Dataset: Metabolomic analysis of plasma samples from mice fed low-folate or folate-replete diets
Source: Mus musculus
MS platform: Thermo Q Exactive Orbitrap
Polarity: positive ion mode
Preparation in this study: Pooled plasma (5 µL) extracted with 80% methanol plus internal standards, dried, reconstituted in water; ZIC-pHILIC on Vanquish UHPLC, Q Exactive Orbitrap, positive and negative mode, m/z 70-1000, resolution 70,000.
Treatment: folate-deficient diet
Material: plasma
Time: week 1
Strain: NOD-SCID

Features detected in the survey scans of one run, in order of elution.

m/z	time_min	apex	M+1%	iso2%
245.113	10.40	4.5e5	-	-
710.920	10.40	3.8e5	-	-
750.536	10.40	2.6e5	-	-
683.315	10.40	2.5e5	-	-
743.692	10.40	2.4e5	-	-
853.839	10.40	1.9e5	-	-
445.164	10.40	1.7e5	-	-
111.055	10.40	1.7e5	-	-
176.067	10.42	8.4e5	-	-
123.040	10.42	3.5e5	-	-
332.156	10.42	3.2e5	-	-
166.098	10.42	3.1e5	-	-
787.861	10.42	2.8e5	-	-
652.517	10.42	2.5e5	-	-
681.767	10.42	1.7e5	-	-
290.269	10.42	1.6e5	-	-
100.076	10.42	1.5e5	-	-
235.913	10.44	7.5e5	-	-
104.071	10.44	5.3e5	-	-
803.348	10.44	2.6e5	-	-
708.372	10.46	3.0e5	-	-
750.440	10.46	2.6e5	-	-
251.054	10.46	1.1e5	-	-
239.139	10.48	4.4e5	-	-
653.476	10.48	3.3e5	-	-
676.265	10.48	2.1e5	-	-
781.663	10.50	4.4e5	-	-
676.083	10.50	3.7e5	-	-
652.300	10.50	2.7e5	-	-
750.201	10.50	2.4e5	-	-
262.151	10.50	2.1e5	-	-
265.112	10.50	1.7e5	-	-
714.231	10.50	1.6e5	-	-
241.154	10.50	1.3e5	-	-
172.133	10.52	6.4e5	-	-
822.907	10.52	2.8e5	-	-
396.916	10.52	1.8e5	-	-
803.524	10.52	1.5e5	-	-
212.177	10.52	1.4e5	-	-
714.470	10.54	3.4e5	-	-
758.661	10.54	2.4e5	-	-
145.986	10.54	2.0e5	-	-
715.662	10.54	1.6e5	-	-
853.556	10.56	2.2e5	-	-
314.123	10.58	3.6e5	-	-
751.344	10.58	2.6e5	-	-
291.155	10.58	1.9e5	-	-
653.649	10.58	1.8e5	-	-
309.165	10.60	6.2e5	-	-
744.681	10.60	4.7e5	-	-
744.824	10.60	3.5e5	-	-
683.270	10.60	2.5e5	-	-
262.140	10.62	9.3e5	-	-
284.121	10.62	3.1e5	-	-
231.098	10.62	2.7e5	-	-
249.045	10.64	8.4e5	-	-
267.020	10.64	5.7e5	-	-
271.027	10.66	2.8e5	-	-
142.026	10.66	2.5e5	-	-
284.995	10.66	1.6e5	-	-
190.993	10.68	4.8e5	-	-
232.140	10.70	5.2e5	-	-
295.150	10.70	4.7e5	-	-
853.369	10.70	2.5e5	-	-
278.987	10.70	2.1e5	-	-
744.874	10.72	2.9e5	-	-
232.165	10.72	2.6e5	-	-
219.134	10.74	3.2e5	-	-
739.048	10.76	4.3e5	-	-
308.091	10.76	4.1e5	-	-
797.067	10.78	2.8e5	-	-
221.077	10.78	2.7e5	-	-
732.141	10.82	2.7e5	-	-
256.928	10.84	3.5e5	-	-
814.627	10.86	4.1e5	-	-
798.669	10.86	3.3e5	-	-
416.860	10.90	5.2e5	-	-
438.842	10.90	3.7e5	-	-
336.894	10.91	5.2e5	-	-
358.876	10.91	3.5e5	-	-
176.962	10.93	8.2e5	-	-
758.441	10.95	5.1e5	-	-
847.196	10.95	4.4e5	-	-
755.579	10.95	4.3e5	-	-
775.401	10.95	4.1e5	-	-
278.910	10.95	2.7e5	-	-
814.684	10.97	3.0e5	-	-
795.009	10.99	2.8e5	-	-
798.754	11.01	4.4e5	-	-
796.612	11.01	3.0e5	-	-
755.686	11.03	6.9e5	-	-
798.841	11.03	5.5e5	-	-
796.405	11.03	2.8e5	-	-
873.575	11.05	6.5e5	-	-
873.416	11.05	5.4e5	-	-
755.741	11.05	3.6e5	-	-
822.101	11.07	3.3e5	-	-
433.331	11.07	2.3e5	-	-
798.726	11.09	6.8e5	-	-
800.607	11.09	3.4e5	-	-
142.948	11.11	4.3e5	-	-
380.858	11.11	3.3e5	-	-
873.515	11.13	2.9e5	-	-
716.935	11.15	6.2e5	-	-
753.578	11.15	4.2e5	-	-
218.150	11.15	2.4e5	-	-
192.167	11.15	1.9e5	-	-
755.554	11.17	9.6e5	-	-
755.496	11.17	5.1e5	-	-
755.358	11.17	3.9e5	-	-
734.568	11.19	4.3e5	-	-
731.604	11.19	3.7e5	-	-
751.931	11.19	2.2e5	-	-
295.150	11.21	4.1e5	-	-
776.458	11.21	3.2e5	-	-
747.058	11.21	2.7e5	-	-
309.165	11.23	9.2e5	-	-
776.596	11.23	5.1e5	-	-
291.155	11.23	3.0e5	-	-
754.600	11.23	2.2e5	-	-
83.060	11.23	2.1e5	-	-
755.769	11.27	5.8e5	-	-
710.376	11.27	2.0e5	-	-
776.845	11.29	2.9e5	-	-
931.617	11.29	2.6e5	-	-
873.510	11.31	6.1e5	-	-
847.195	11.31	4.9e5	-	-
735.856	11.31	4.6e5	-	-
822.304	11.31	2.8e5	-	-
291.130	11.33	4.9e5	-	-
754.386	11.35	5.6e5	-	-
205.118	11.35	5.1e5	-	-
234.145	11.35	2.2e5	-	-
175.144	11.37	6.4e5	-	-
699.064	11.37	3.8e5	-	-
790.621	11.37	3.3e5	-	-
754.121	11.37	2.7e5	-	-
775.485	11.37	2.6e5	-	-
776.262	11.38	6.0e5	-	-
716.883	11.40	5.1e5	-	-
798.497	11.40	3.6e5	-	-
166.097	11.40	2.0e5	-	-
735.724	11.42	7.3e5	-	-
212.105	11.46	2.0e5	-	-
221.149	11.48	8.3e5	-	-
798.783	11.48	4.4e5	-	-
242.642	11.48	3.9e5	-	-
755.518	11.48	2.7e5	-	-
754.196	11.54	2.4e5	-	-
452.081	11.54	1.9e5	-	-
430.098	11.56	9.1e5	-	-
431.102	11.56	6.3e5	-	-
846.981	11.56	3.0e5	-	-
776.510	11.56	2.8e5	-	-
434.106	11.56	2.4e5	-	-
130.050	11.56	2.0e5	-	-
365.207	11.56	1.8e5	-	-
103.955	11.56	1.8e5	-	-
298.052	11.58	2.2e5	-	-
822.276	11.60	3.5e5	-	-
735.721	11.60	2.5e5	-	-
277.103	11.62	4.9e5	-	-
798.924	11.64	2.8e5	-	-
798.870	11.64	2.5e5	-	-
904.589	11.66	2.4e5	-	-
392.055	11.66	2.2e5	-	-
290.145	11.66	1.5e5	-	-
298.137	11.68	2.3e5	-	-
138.055	11.70	3.2e5	-	-
110.071	11.70	1.3e5	-	-
627.533	11.76	2.1e5	-	-
262.139	11.80	4.2e5	-	-
781.557	11.80	1.5e5	-	-
405.199	11.80	1.2e5	-	-
735.699	11.82	2.7e5	-	-
150.027	11.82	1.3e5	-	-
136.022	11.82	1.2e5	-	-
290.087	11.86	2.4e5	-	-
220.925	11.88	1.7e5	-	-
751.197	11.88	1.3e5	-	-
164.930	11.90	1.6e5	-	-
218.150	11.92	4.1e5	-	-
755.525	11.92	2.6e5	-	-
400.244	11.92	1.4e5	-	-
776.248	11.94	1.1e5	-	-
309.165	11.96	1.4e5	-	-
201.984	11.98	4.2e5	-	-
290.269	11.98	1.2e5	-	-
168.138	11.98	1.1e5	-	-
798.726	12.00	4.8e5	-	-
776.730	12.00	2.4e5	-	-
147.113	12.02	4.7e5	-	-
157.170	12.02	2.5e5	-	-
780.549	12.02	2.1e5	-	-
205.155	12.02	1.9e5	-	-
129.102	12.04	2.1e5	-	-
126.103	12.04	1.6e5	-	-
173.154	12.04	1.3e5	-	-
125.000	12.04	1.1e5	-	-
307.083	12.08	6.0e5	-	-
